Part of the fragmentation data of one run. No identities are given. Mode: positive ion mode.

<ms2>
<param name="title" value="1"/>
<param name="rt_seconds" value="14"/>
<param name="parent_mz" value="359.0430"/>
<x>112.894 126.973 132.002 138.052 146.018 160.033 175.044 178.007 189.060 199.990 204.023 226.006 243.031 255.032 257.048 269.048 270.051 283.029 287.058 301.038 315.053 359.043</x>
<RelativeIntensity>4 6 17 4 10 4 4 5 5 31 28 8 6 18 22 100 6 5 5 40 6 72</RelativeIntensity>
</ms2>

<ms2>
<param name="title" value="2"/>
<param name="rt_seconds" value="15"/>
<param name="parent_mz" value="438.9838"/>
<x>80.947 82.945 138.906 140.902 150.012 164.930 191.042 198.862 199.990 203.050 207.016 255.032 256.822 258.818 283.028 323.022 335.020 337.037 381.022 382.023 403.007 404.009</x>
<RelativeIntensity>23 9 8 6 3 16 4 5 9 4 6 6 9 3 3 4 5 3 19 4 100 11</RelativeIntensity>
</ms2>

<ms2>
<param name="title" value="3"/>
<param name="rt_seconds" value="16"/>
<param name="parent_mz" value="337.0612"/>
<x>132.002 134.018 138.051 146.018 160.034 164.028 175.045 178.009 182.042 189.061 203.076 204.024 205.025 217.056 221.051 221.085 233.052 235.066 247.067 261.046 279.057 337.061</x>
<RelativeIntensity>48 4 12 40 11 5 25 26 6 8 33 64 5 8 13 6 18 6 9 12 65 100</RelativeIntensity>
</ms2>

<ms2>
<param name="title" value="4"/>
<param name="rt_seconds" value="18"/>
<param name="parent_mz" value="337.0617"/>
<x>132.002 134.018 138.052 146.018 160.033 175.044 178.008 182.040 189.060 203.077 204.024 217.054 221.050 231.057 233.051 247.065 261.046 279.056 280.059 289.062 317.054 337.061</x>
<RelativeIntensity>44 5 11 36 9 21 22 6 7 27 62 10 10 5 17 8 11 74 8 6 6 100</RelativeIntensity>
</ms2>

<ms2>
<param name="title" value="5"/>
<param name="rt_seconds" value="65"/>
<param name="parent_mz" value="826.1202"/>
<x>146.059 188.070 189.072 205.098 249.058 622.028 622.100 623.028 747.013</x>
<RelativeIntensity>4 26 7 13 10 100 6 19 4</RelativeIntensity>
</ms2>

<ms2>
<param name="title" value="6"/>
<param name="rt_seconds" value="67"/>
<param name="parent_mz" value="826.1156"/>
<x>80.948 188.071 189.073 205.097 249.059 622.027 623.028 747.004</x>
<RelativeIntensity>5 53 6 13 14 100 22 6</RelativeIntensity>
</ms2>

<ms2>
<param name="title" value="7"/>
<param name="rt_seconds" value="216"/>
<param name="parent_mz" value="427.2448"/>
<x>69.044 90.974 133.104 135.115 239.087 263.173 427.243</x>
<RelativeIntensity>6 6 5 6 6 19 100</RelativeIntensity>
</ms2>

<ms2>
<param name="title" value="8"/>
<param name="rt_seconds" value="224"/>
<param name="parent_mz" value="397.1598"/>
<x>115.959 252.159 361.188 397.159</x>
<RelativeIntensity>2 2 6 100</RelativeIntensity>
</ms2>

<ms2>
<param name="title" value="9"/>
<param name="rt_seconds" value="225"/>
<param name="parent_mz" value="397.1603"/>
<x>234.154 361.182 397.160</x>
<RelativeIntensity>1 6 100</RelativeIntensity>
</ms2>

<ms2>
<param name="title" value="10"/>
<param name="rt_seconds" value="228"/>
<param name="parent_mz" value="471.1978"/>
<x>114.065 140.068 156.075 173.081 236.082 311.081 331.099 435.220 436.229 454.257 471.198</x>
<RelativeIntensity>8 2 8 3 2 3 2 10 2 4 100</RelativeIntensity>
</ms2>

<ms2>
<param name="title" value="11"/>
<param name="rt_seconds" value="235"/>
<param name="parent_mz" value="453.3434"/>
<x>100.112 101.116 111.045 128.076 139.089 182.155 183.158 209.165 210.148 211.152 226.191 227.175 228.161 308.281 326.281 327.284 328.295 336.227 435.335 436.335 450.251 453.345</x>
<RelativeIntensity>23 6 4 5 5 15 6 40 60 14 10 6 7 4 21 5 4 20 36 9 5 100</RelativeIntensity>
</ms2>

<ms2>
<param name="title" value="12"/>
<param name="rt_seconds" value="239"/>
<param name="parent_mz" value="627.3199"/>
<x>477.998 624.034 625.037 627.320</x>
<RelativeIntensity>4 47 11 100</RelativeIntensity>
</ms2>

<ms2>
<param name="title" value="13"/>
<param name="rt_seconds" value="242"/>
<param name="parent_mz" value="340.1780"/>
<x>340.183</x>
<RelativeIntensity>100</RelativeIntensity>
</ms2>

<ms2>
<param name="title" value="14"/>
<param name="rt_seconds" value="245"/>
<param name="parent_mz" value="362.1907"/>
<x>102.089 218.154 236.164 260.170 306.171 362.190</x>
<RelativeIntensity>14 20 16 15 16 100</RelativeIntensity>
</ms2>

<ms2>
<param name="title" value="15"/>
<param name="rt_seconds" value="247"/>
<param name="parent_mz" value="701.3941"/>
<x>644.008 701.392</x>
<RelativeIntensity>26 100</RelativeIntensity>
</ms2>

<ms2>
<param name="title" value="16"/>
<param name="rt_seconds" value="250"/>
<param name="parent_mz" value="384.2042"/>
<x>89.058 384.203</x>
<RelativeIntensity>12 100</RelativeIntensity>
</ms2>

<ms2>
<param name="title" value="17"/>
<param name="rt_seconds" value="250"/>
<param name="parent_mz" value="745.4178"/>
<x>743.404 745.419</x>
<RelativeIntensity>2 100</RelativeIntensity>
</ms2>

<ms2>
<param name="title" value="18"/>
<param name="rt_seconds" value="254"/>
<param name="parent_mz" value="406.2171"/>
<x>246.186 264.193 406.216</x>
<RelativeIntensity>19 10 100</RelativeIntensity>
</ms2>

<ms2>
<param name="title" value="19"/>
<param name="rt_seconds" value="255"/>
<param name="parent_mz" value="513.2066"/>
<x>477.230 510.305 513.208</x>
<RelativeIntensity>13 7 100</RelativeIntensity>
</ms2>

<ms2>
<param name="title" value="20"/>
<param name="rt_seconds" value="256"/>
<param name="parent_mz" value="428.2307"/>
<x>105.032 227.100 425.224 426.224 428.230</x>
<RelativeIntensity>2 3 4 2 100</RelativeIntensity>
</ms2>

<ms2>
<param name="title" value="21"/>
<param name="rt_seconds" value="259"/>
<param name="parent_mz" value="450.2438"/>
<x>89.058 145.014 177.113 189.044 436.269 447.238 447.739 450.242</x>
<RelativeIntensity>2 2 2 2 4 7 4 100</RelativeIntensity>
</ms2>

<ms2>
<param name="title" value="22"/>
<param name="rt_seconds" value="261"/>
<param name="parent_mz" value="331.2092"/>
<x>210.087 227.119 255.109 329.190 331.209</x>
<RelativeIntensity>2 2 12 5 100</RelativeIntensity>
</ms2>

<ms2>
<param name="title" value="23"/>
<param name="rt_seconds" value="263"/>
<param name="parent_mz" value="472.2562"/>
<x>89.059 133.083 144.074 414.246 452.260 469.251 470.284 472.255</x>
<RelativeIntensity>4 2 2 2 2 4 2 100</RelativeIntensity>
</ms2>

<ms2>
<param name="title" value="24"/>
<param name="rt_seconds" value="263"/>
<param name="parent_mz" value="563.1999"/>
<x>389.234 527.229 563.202</x>
<RelativeIntensity>11 8 100</RelativeIntensity>
</ms2>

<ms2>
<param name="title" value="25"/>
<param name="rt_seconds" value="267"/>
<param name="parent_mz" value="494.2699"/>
<x>133.084 332.220 333.067 355.044 453.183 455.186 491.160 492.163 492.293 494.271</x>
<RelativeIntensity>4 11 3 4 3 9 100 31 5 17</RelativeIntensity>
</ms2>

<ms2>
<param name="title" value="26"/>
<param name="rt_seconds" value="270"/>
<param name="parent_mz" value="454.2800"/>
<x>272.201 290.214 291.214 308.220 309.228 436.272 437.268 451.263 454.280</x>
<RelativeIntensity>4 54 10 10 3 9 4 3 100</RelativeIntensity>
</ms2>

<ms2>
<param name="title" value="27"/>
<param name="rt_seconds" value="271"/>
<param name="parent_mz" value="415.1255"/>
<x>250.935 313.202 379.145 415.126</x>
<RelativeIntensity>3 2 8 100</RelativeIntensity>
</ms2>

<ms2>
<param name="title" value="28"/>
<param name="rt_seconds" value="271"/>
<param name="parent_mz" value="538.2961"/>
<x>173.082 250.179 535.111 536.285 538.295</x>
<RelativeIntensity>4 3 6 5 100</RelativeIntensity>
</ms2>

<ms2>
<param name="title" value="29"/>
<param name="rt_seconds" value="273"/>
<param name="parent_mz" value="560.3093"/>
<x>387.211 557.299 560.308</x>
<RelativeIntensity>2 2 100</RelativeIntensity>
</ms2>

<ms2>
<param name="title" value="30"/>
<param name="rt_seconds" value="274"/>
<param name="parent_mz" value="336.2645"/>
<x>69.044 93.067 95.084 97.063 135.114 193.160 251.199 319.237 320.228 336.264</x>
<RelativeIntensity>21 7 7 5 8 7 8 24 7 100</RelativeIntensity>
</ms2>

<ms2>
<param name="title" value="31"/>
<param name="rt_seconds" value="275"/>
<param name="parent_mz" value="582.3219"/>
<x>89.060 177.112 580.311 582.322</x>
<RelativeIntensity>2 1 1 100</RelativeIntensity>
</ms2>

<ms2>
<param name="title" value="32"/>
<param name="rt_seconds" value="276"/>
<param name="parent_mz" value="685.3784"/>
<x>682.372 682.862 683.370 685.380</x>
<RelativeIntensity>5 7 5 100</RelativeIntensity>
</ms2>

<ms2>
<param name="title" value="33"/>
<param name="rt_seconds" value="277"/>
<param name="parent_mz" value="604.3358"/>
<x>133.085 177.113 604.337</x>
<RelativeIntensity>3 4 100</RelativeIntensity>
</ms2>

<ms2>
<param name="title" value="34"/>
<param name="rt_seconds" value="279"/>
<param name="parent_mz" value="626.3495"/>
<x>89.059 393.973 394.970 413.978 416.970 456.989 476.995 478.992 540.003 541.010 542.011 559.025 622.027 623.032 624.034 626.347</x>
<RelativeIntensity>3 2 3 2 2 3 2 3 4 8 4 4 3 100 31 44</RelativeIntensity>
</ms2>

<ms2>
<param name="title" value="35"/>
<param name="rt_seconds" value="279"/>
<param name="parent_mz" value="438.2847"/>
<x>274.218 275.219 292.229 418.259 438.285</x>
<RelativeIntensity>67 15 13 4 100</RelativeIntensity>
</ms2>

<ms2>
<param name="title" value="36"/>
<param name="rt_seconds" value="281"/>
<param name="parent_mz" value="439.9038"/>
<x>246.227 274.217 275.222 276.218 292.225 437.893 438.284</x>
<RelativeIntensity>6 84 10 3 9 5 100</RelativeIntensity>
</ms2>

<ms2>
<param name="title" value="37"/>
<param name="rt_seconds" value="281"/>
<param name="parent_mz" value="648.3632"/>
<x>133.086 645.324 648.362</x>
<RelativeIntensity>7 6 100</RelativeIntensity>
</ms2>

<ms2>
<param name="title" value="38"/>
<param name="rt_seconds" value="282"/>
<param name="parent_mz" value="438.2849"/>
<x>140.067 149.118 215.123 246.225 272.201 274.218 275.221 292.227 293.229 436.264 438.287</x>
<RelativeIntensity>3 3 3 6 4 75 12 11 4 6 100</RelativeIntensity>
</ms2>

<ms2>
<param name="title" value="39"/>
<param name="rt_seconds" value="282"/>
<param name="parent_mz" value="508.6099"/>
<x>89.058 133.085 135.001 314.212 346.240 347.243 508.606</x>
<RelativeIntensity>20 18 26 23 100 25 80</RelativeIntensity>
</ms2>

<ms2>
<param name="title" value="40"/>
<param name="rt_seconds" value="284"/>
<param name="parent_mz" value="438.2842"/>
<x>251.127 274.216 275.223 292.226 418.257 438.285</x>
<RelativeIntensity>4 60 10 8 10 100</RelativeIntensity>
</ms2>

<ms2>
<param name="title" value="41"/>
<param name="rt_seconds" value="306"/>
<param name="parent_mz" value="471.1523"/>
<x>111.045 129.057 261.109 304.231 435.177 471.153</x>
<RelativeIntensity>5 3 3 3 13 100</RelativeIntensity>
</ms2>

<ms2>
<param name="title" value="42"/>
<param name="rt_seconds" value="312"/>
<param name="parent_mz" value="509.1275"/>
<x>471.152 473.151 507.129 509.126</x>
<RelativeIntensity>10 6 98 100</RelativeIntensity>
</ms2>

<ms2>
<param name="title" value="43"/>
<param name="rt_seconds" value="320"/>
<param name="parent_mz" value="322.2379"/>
<x>122.059 123.067 136.074 137.080 150.092 178.122 179.130 192.139 193.145 206.154 262.216 263.217 290.211 291.216 292.217 322.238</x>
<RelativeIntensity>5 2 5 2 1 3 11 3 1 2 8 2 56 11 1 100</RelativeIntensity>
</ms2>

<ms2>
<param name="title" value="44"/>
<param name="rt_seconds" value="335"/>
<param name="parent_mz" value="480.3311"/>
<x>140.065 142.937 288.267 316.264 317.266 319.194 334.273 462.319 480.333</x>
<RelativeIntensity>5 6 5 61 17 5 4 4 100</RelativeIntensity>
</ms2>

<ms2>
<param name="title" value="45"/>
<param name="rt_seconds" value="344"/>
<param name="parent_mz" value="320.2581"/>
<x>191.166 204.174 274.249 275.255 302.248 303.253 320.257</x>
<RelativeIntensity>4 6 6 4 100 14 81</RelativeIntensity>
</ms2>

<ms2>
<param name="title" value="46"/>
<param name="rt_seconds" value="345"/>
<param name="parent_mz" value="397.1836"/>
<x>311.147 379.312 397.184</x>
<RelativeIntensity>11 4 100</RelativeIntensity>
</ms2>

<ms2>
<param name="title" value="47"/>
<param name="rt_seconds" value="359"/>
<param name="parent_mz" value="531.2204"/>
<x>199.022 309.183 310.188 327.197 355.187 356.193 357.193 373.198 485.216 486.225 531.221</x>
<RelativeIntensity>3 34 6 2 83 24 3 2 8 2 100</RelativeIntensity>
</ms2>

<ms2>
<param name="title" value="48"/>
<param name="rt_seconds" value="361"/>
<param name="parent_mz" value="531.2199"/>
<x>309.182 310.189 327.198 355.188 356.192 485.218 531.221</x>
<RelativeIntensity>23 5 6 100 25 9 83</RelativeIntensity>
</ms2>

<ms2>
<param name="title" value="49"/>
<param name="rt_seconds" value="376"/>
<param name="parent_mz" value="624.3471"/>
<x>255.211 393.969 455.987 475.993 477.990 540.006 558.017 622.029</x>
<RelativeIntensity>3 3 3 3 4 12 4 100</RelativeIntensity>
</ms2>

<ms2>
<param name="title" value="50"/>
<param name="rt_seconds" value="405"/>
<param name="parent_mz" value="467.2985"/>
<x>465.279 467.297</x>
<RelativeIntensity>18 100</RelativeIntensity>
</ms2>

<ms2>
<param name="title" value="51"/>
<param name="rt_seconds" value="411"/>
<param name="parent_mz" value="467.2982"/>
<x>80.948 465.283 467.298</x>
<RelativeIntensity>2 24 100</RelativeIntensity>
</ms2>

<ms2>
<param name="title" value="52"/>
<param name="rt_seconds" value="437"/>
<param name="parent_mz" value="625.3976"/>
<x>393.971 413.978 455.990 475.996 477.988 540.006 541.007 558.016 622.029 623.032</x>
<RelativeIntensity>3 2 3 4 4 12 3 3 100 24</RelativeIntensity>
</ms2>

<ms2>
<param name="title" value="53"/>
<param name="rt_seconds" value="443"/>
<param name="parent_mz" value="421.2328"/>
<x>141.088 146.982 203.046 221.055 277.218 321.145 322.145 419.183 421.232</x>
<RelativeIntensity>7 43 10 27 6 86 7 70 100</RelativeIntensity>
</ms2>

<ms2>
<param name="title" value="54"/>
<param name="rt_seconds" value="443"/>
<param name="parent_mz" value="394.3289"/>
<x>309.174 371.209 394.329</x>
<RelativeIntensity>4 3 100</RelativeIntensity>
</ms2>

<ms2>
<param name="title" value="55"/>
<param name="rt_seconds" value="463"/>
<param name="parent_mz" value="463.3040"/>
<x>131.086 165.090 345.236 463.303</x>
<RelativeIntensity>4 17 12 100</RelativeIntensity>
</ms2>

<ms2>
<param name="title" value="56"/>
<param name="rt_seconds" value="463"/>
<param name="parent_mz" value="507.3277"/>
<x>421.221 448.249 505.344 507.329</x>
<RelativeIntensity>5 7 12 100</RelativeIntensity>
</ms2>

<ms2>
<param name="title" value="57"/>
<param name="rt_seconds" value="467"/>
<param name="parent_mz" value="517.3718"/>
<x>446.230 447.269 517.372</x>
<RelativeIntensity>11 4 100</RelativeIntensity>
</ms2>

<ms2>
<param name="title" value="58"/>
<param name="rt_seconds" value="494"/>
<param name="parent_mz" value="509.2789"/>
<x>339.250 453.218 507.206 507.369 509.281</x>
<RelativeIntensity>17 17 4 14 100</RelativeIntensity>
</ms2>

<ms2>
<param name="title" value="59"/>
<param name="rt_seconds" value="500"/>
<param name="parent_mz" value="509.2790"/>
<x>305.245 453.216 454.214 507.330 507.374 509.280</x>
<RelativeIntensity>3 12 3 4 3 100</RelativeIntensity>
</ms2>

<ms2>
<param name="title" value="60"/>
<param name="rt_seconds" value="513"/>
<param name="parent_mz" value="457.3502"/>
<x>261.135 343.219 345.240 457.349</x>
<RelativeIntensity>4 11 4 100</RelativeIntensity>
</ms2>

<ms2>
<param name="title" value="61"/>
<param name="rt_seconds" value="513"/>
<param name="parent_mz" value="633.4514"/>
<x>80.946 343.222 519.255 633.454</x>
<RelativeIntensity>6 10 11 100</RelativeIntensity>
</ms2>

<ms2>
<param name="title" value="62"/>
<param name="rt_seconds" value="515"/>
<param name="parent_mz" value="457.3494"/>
<x>343.223 457.348</x>
<RelativeIntensity>32 100</RelativeIntensity>
</ms2>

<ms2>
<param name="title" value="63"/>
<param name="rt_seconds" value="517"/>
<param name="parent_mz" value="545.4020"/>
<x>545.403</x>
<RelativeIntensity>100</RelativeIntensity>
</ms2>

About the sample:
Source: Homo sapiens
Mass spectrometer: maXis
Preparation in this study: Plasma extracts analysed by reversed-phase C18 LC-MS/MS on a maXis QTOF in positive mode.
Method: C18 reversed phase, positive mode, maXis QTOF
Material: blood plasma
Dataset: ONR - Human-Plasma - QTOF
Keywords: human, plasma
